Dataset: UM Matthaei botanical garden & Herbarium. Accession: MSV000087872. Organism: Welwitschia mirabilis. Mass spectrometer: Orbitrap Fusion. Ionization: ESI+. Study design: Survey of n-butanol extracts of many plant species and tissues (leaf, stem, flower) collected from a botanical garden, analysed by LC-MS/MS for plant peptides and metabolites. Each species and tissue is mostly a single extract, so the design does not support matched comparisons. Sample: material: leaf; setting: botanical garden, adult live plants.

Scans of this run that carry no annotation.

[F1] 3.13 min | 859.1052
206.045:11 236.023:7 361.052:7 379.060:100 397.070:80 423.049:19 449.029:9 467.039:77 485.051:45 654.066:13

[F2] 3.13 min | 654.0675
206.045:22 218.013:7 236.023:20 254.033:5 361.051:6 379.060:100 397.071:81 423.050:13 467.039:40 485.051:15

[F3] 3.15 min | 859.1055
206.045:18 379.060:100 397.070:71 423.050:15 449.030:10 467.041:73 485.049:44 654.072:9 684.466:6 749.461:6

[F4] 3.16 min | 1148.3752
132.066:18 178.051:17 206.045:100 507.144:14 599.168:73 601.185:79 693.213:81 695.231:21 761.225:19 855.258:25

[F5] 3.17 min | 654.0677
204.073:6 206.045:52 236.022:8 379.059:100 397.071:65 423.050:8 441.060:8 453.958:6 467.039:32 485.051:13

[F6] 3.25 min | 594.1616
153.843:1 195.081:1 325.057:2 328.753:2 386.101:2 404.112:30 432.108:100 498.283:1 576.145:7 594.160:68

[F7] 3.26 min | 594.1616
83.023:1 92.860:1 206.045:4 215.069:2 325.059:4 404.113:36 432.108:100 576.146:7 594.161:70

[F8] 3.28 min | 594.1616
85.029:1 206.045:2 309.061:2 325.056:4 386.105:2 404.113:39 432.108:100 474.123:1 576.151:9 594.161:86

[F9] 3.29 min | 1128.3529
124.039:92 180.072:3 183.865:3 187.116:3 268.785:3 437.412:3 497.400:4 936.764:4 966.286:20 1128.350:100

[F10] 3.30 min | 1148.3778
132.066:26 206.045:47 477.135:14 507.145:15 599.170:95 601.184:81 693.211:100 695.229:16 761.225:16 855.266:24

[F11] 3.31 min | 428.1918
70.066:2 116.071:27 151.075:100 177.054:3 178.058:2 266.138:7 344.166:3 428.192:11

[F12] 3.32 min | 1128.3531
96.045:3 124.040:78 141.912:3 155.824:3 515.869:3 966.294:20 1044.578:4 1128.349:100

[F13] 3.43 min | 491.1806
158.997:12 177.007:8 267.091:15 285.101:8 325.132:100 343.142:53 385.152:17 445.172:23 463.185:19 491.178:53

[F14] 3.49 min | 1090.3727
86.061:11 95.933:5 97.028:6 144.922:6 210.971:7 472.321:7 625.187:18 719.224:10 910.296:10 1090.369:100

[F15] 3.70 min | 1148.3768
132.066:7 229.086:8 505.128:11 507.144:12 599.170:100 601.186:69 693.212:66 695.228:15 761.223:15 855.264:32

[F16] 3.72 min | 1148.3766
132.065:7 229.087:8 505.128:12 507.144:13 599.170:100 601.185:79 693.211:64 695.227:17 761.224:17 855.263:26

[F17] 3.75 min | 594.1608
137.062:2 266.102:20 278.102:3 301.070:3 404.113:31 414.156:2 432.108:100 432.160:4 576.148:2 594.157:23

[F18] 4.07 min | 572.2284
86.061:4 132.066:100 149.074:71 163.040:4 261.127:18 279.137:4 294.097:43 300.109:4 311.106:39 423.159:9

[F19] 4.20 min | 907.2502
121.029:97 367.081:24 385.092:40 409.093:45 433.092:16 451.102:100 487.122:29 505.131:20 553.133:45 769.195:25

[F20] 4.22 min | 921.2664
367.082:25 385.092:49 409.092:55 433.092:28 451.103:100 487.123:35 511.123:34 553.133:60 603.150:41 621.160:77

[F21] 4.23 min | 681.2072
107.050:35 199.075:24 215.070:53 337.071:31 355.081:32 379.081:49 403.081:31 421.092:100 523.124:45 543.150:33

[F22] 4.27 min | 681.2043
107.049:100 215.070:59 355.082:34 379.083:42 403.081:32 421.091:71 457.111:52 493.127:62 575.171:37 587.171:100

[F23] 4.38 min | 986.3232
132.066:12 477.131:2 505.128:12 507.143:3 581.160:3 599.170:100 601.185:8 693.211:49 695.231:3 761.222:5

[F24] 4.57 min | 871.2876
367.083:23 385.092:32 409.091:49 433.092:26 451.103:100 487.123:32 553.128:59 571.185:51 655.203:24 733.232:39

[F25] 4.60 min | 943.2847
187.075:100 337.072:6 355.081:10 379.083:8 391.082:3 403.081:4 421.091:19 457.112:7 475.123:8 523.123:7

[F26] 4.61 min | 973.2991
187.075:100 217.086:7 367.083:7 385.092:11 409.090:6 451.102:16 487.123:7 505.135:7 553.135:8 835.246:5

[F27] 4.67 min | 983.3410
337.070:27 355.081:46 379.081:43 403.082:27 421.092:100 457.113:41 475.124:46 481.113:24 523.124:77 683.233:57

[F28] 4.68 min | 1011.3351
161.096:30 165.091:49 367.081:35 385.092:56 409.092:36 451.103:100 487.123:56 505.134:44 553.135:63 711.227:53

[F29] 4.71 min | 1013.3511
367.081:23 385.092:35 409.093:38 433.092:25 451.102:100 487.124:39 505.135:51 511.125:24 553.134:69 713.243:61

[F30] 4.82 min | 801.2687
207.065:41 337.070:40 355.081:38 379.081:62 403.081:31 421.092:100 457.113:35 475.124:28 523.124:47 663.206:22

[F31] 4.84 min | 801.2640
337.071:50 355.081:46 379.081:64 403.081:32 421.092:100 457.112:53 475.125:29 481.113:27 523.124:52 663.208:28

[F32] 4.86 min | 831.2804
367.081:37 385.091:41 409.091:69 433.091:31 451.103:100 487.123:37 505.135:26 511.125:24 553.135:51 693.218:26

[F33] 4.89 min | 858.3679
70.066:37 146.060:40 157.097:53 185.092:22 233.092:30 249.088:15 261.125:18 286.155:22 330.145:100 858.365:13

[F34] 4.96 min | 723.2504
337.070:28 355.080:32 379.081:58 391.081:23 403.082:37 421.092:100 457.114:30 481.112:22 523.123:41 585.197:29

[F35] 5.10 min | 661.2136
379.081:54 391.082:23 403.080:34 421.092:100 445.092:16 481.112:31 499.122:16 505.113:24 523.117:54 541.176:46

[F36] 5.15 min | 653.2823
251.102:100 277.081:41 414.166:76 442.196:73 460.205:22 468.176:51 472.208:92 490.218:66 498.187:95 635.269:40

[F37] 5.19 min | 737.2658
337.071:29 355.081:37 379.081:44 403.082:25 421.092:100 439.104:20 457.113:34 481.113:19 523.124:46 599.211:27

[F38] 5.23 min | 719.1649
125.006:48 337.071:27 355.079:23 379.081:35 403.081:25 421.091:100 451.102:23 457.114:25 523.123:58 581.103:50

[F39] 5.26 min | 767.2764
367.081:35 385.092:34 409.091:48 433.092:35 451.102:100 469.113:24 487.123:27 511.124:23 553.134:50 629.223:20

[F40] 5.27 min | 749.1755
125.006:93 367.082:33 385.092:36 409.093:47 421.092:37 433.092:32 451.103:100 511.123:19 553.134:41 611.126:27

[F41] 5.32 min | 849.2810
161.096:19 165.091:30 207.102:17 313.070:8 343.081:100 367.081:19 409.092:69 427.103:8 445.115:12 669.215:13

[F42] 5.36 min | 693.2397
337.071:25 355.081:29 379.081:40 391.081:19 403.081:27 421.091:100 439.102:18 457.113:23 523.124:49 555.187:34

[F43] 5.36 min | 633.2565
380.197:3 382.212:27 420.193:13 426.202:74 452.180:4 456.213:39 464.182:29 494.192:24 603.245:62 633.255:100

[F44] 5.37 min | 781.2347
187.075:100 337.071:8 355.081:12 379.081:8 403.082:7 409.092:5 421.092:22 457.113:12 475.124:5 523.125:11

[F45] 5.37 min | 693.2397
337.071:25 355.081:26 379.081:38 391.081:18 403.081:26 421.091:100 439.102:18 457.112:24 523.124:51 555.187:35

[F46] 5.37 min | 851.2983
313.071:5 343.081:89 367.082:35 391.081:12 409.091:100 421.091:5 427.101:7 653.225:8 671.234:20 689.247:10

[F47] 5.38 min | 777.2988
337.069:25 355.080:30 379.081:40 391.081:15 403.080:25 421.092:100 457.113:27 475.124:20 481.113:16 523.122:43

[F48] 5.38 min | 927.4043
382.213:3 408.193:6 426.203:19 452.182:38 456.213:48 482.192:100 619.267:2 765.352:7 897.396:3 927.403:33

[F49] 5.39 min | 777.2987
337.069:25 355.082:37 379.082:42 391.082:16 403.082:24 421.092:100 439.103:17 457.112:34 475.121:20 523.125:58

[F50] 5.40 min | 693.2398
337.070:27 355.081:28 379.081:45 391.081:20 403.081:31 421.092:100 457.113:20 523.123:46 537.176:19 555.186:35

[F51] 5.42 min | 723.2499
367.081:31 385.091:35 409.092:51 421.091:26 433.092:33 451.102:100 469.113:26 487.123:40 553.134:51 585.197:37

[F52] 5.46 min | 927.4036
234.130:2 393.773:3 408.190:6 452.182:39 452.243:4 482.192:100 684.091:2 765.346:7 842.326:3 927.403:21

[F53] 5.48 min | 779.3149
337.070:23 355.081:34 379.081:41 403.082:21 421.092:100 439.099:22 457.113:25 505.115:18 523.123:54 641.259:24

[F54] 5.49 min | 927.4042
382.213:9 426.203:37 452.183:9 456.213:100 482.191:16 568.614:2 688.206:2 718.362:2 765.353:2 927.402:39

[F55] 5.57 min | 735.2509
367.082:23 385.092:33 409.091:50 421.091:20 433.092:29 451.102:100 469.115:17 487.125:22 553.133:41 597.197:27

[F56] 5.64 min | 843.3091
337.070:32 355.081:39 379.081:46 391.082:20 403.081:25 421.091:100 457.114:29 481.114:17 523.123:46 705.255:25

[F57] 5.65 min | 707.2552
337.071:24 355.082:28 379.082:40 391.081:18 403.081:31 421.092:100 439.103:15 457.112:19 523.124:41 569.202:34

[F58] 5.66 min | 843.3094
337.070:37 355.081:33 379.082:41 403.081:24 421.091:100 457.114:28 475.123:21 481.114:17 523.122:43 705.252:22

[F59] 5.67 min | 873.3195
367.081:33 385.092:47 409.092:45 421.092:16 433.092:26 451.103:100 487.124:30 505.135:20 553.133:47 735.262:21

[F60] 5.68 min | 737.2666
367.081:25 385.091:29 409.092:41 421.091:19 433.092:30 451.102:100 469.113:18 487.123:25 553.134:46 599.212:33

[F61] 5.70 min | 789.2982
337.069:28 355.082:37 379.081:37 391.080:18 403.082:30 421.092:100 457.112:28 475.124:20 523.124:48 651.245:21

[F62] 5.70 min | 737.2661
367.081:26 385.092:30 409.092:46 433.092:27 451.102:100 487.123:26 511.125:17 553.134:47 581.204:18 599.212:36

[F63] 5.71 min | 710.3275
135.118:5 211.206:11 217.195:15 235.205:27 253.216:44 271.227:45 289.237:100 336.369:5 442.106:5 512.326:5

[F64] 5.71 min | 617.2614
162.055:3 380.198:3 382.213:27 426.202:100 452.182:5 456.213:57 464.184:2 482.192:3 587.250:56 617.260:79

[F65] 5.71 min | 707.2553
337.070:27 355.081:29 379.081:38 391.080:21 403.081:33 421.091:100 439.102:18 457.112:27 523.123:50 569.201:41

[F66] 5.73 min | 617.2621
235.107:9 382.212:23 410.206:10 426.202:100 436.187:11 452.182:4 456.213:51 573.271:6 587.250:62 617.259:83

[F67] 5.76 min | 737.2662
367.081:30 385.092:28 409.093:44 421.091:22 433.093:40 451.103:100 469.115:19 487.124:21 553.134:54 599.212:48

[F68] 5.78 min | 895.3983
367.081:28 385.091:42 409.092:46 433.092:24 451.103:100 487.124:37 505.135:35 511.124:23 553.134:59 739.330:27

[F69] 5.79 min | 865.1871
177.055:100 313.072:11 343.081:50 367.082:13 409.091:57 445.114:16 463.123:8 621.164:18 639.175:18 745.704:8

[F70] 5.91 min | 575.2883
122.097:23 242.118:15 261.123:39 262.107:100 286.109:36 303.135:64 304.118:34 329.114:16 331.128:17 466.197:30

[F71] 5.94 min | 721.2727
337.070:27 355.081:31 379.081:33 403.082:34 421.092:100 457.116:23 481.113:21 505.111:15 523.123:52 583.216:35

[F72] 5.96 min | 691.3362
265.020:6 336.307:7 336.343:9 462.797:5 482.265:100 508.244:39 512.275:69 538.256:57 661.322:44 691.332:74

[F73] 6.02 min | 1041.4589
385.091:29 409.091:42 451.102:100 487.124:33 505.134:30 511.124:24 553.134:58 571.142:20 723.342:25 741.347:57

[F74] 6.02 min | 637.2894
86.901:3 213.092:4 309.278:18 336.328:7 336.363:7 398.171:27 422.170:25 450.168:20 468.109:5 468.177:100

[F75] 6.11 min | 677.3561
72.939:5 105.001:5 273.715:5 508.245:38 510.250:11 538.253:14 539.801:5 540.263:8 647.344:90 677.353:100

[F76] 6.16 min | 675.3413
174.949:1 186.915:1 406.174:2 508.245:100 538.255:98 645.328:20 675.336:45

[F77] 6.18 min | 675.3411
406.176:5 452.183:2 482.267:1 507.236:1 508.244:100 538.255:77 645.328:24 651.076:1 675.337:65

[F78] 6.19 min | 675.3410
53.058:3 255.091:4 508.245:100 538.254:78 645.327:30 675.333:66

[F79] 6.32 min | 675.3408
481.253:1 482.265:100 508.244:10 512.276:90 538.255:10 645.329:13 675.338:26

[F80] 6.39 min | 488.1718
122.067:4 325.053:4 381.116:5 386.101:5 404.113:50 432.108:36 454.936:4 488.170:100

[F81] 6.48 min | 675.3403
336.374:9 336.412:8 464.254:4 482.265:97 508.243:26 512.276:100 538.251:20 564.796:4 645.328:14 675.335:40

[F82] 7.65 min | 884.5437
533.218:15 534.223:7 545.218:29 547.234:15 548.238:7 605.239:29 606.246:26 607.254:13 608.259:10 884.544:100

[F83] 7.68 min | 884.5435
533.217:19 534.224:9 545.218:33 547.233:20 548.236:10 605.239:34 606.246:28 607.254:17 608.258:11 884.544:100

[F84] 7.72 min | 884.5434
533.217:16 534.225:9 545.218:31 547.234:19 548.238:9 605.239:34 606.246:27 607.255:15 608.258:11 884.544:100

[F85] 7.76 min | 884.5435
533.218:16 534.224:8 545.219:32 547.234:17 548.237:8 605.239:32 606.246:29 607.254:14 608.258:10 884.544:100

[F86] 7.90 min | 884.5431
533.218:16 534.225:8 545.218:32 547.234:14 605.239:32 606.246:27 607.253:9 608.259:7 852.518:7 884.544:100

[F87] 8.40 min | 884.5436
533.217:17 534.225:9 545.218:28 547.234:16 548.237:9 605.239:33 606.247:27 607.254:13 608.259:10 884.545:100

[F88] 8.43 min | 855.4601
264.969:9 282.979:36 300.990:22 313.274:14 317.178:9 335.257:13 577.235:80 595.248:18 599.220:87 855.459:100

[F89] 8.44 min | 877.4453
201.006:4 264.969:5 282.979:18 300.990:16 317.179:9 335.258:17 599.219:100 617.227:15 866.706:4 877.442:46

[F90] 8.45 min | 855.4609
264.969:8 282.981:28 300.990:16 313.274:16 335.258:12 577.236:67 595.246:28 599.222:68 617.229:8 855.458:100
